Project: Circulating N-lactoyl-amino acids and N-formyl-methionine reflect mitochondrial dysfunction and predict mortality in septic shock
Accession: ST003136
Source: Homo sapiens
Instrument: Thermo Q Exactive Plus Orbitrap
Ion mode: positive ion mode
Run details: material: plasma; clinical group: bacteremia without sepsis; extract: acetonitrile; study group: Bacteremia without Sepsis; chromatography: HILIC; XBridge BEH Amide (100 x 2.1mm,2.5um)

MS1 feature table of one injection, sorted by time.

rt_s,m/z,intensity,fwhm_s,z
378,570.959,2.7e5,5,-
378,526.969,2.6e5,8,-
378,674.943,2.2e5,5,-
378,106.971,1.5e5,9,-
378,402.882,1.5e5,3,-
378,370.999,1.5e5,5,-
380,717.054,8.1e5,5,1
380,192.074,7.8e5,4,-
380,244.079,6.2e5,5,-
380,739.036,6.1e5,5,1
380,264.119,5.5e5,9,-
380,209.073,2.3e5,6,-
380,375.005,2.3e5,6,-
380,781.028,1.3e5,5,-
380,780.029,9.8e4,4,-
380,823.018,9.2e4,5,-
380,824.019,9.1e4,5,-
380,928.981,8.8e4,6,-
380,739.538,7.1e4,4,-
381,155.043,4.4e5,6,-
381,353.023,2.3e5,6,-
381,381.079,2.2e5,7,-
381,162.076,1.9e5,7,-
381,159.113,1.8e5,7,-
381,78.765,9.5e4,6,-
381,262.081,8.7e4,5,-
381,263.056,8.5e4,5,-
381,173.128,8.0e4,8,-
381,211.069,6.8e4,5,-
381,367.991,6.7e4,8,-
381,142.035,5.8e4,6,-
381,96.068,5.2e4,18,-
381,199.069,4.7e4,6,-
382,176.103,1.7e5,18,-
382,227.064,1.2e5,4,-
382,185.032,1.1e5,11,-
382,81.045,1.1e5,23,-
382,288.119,9.9e4,7,-
382,263.087,9.4e4,6,-
382,285.069,8.9e4,5,-
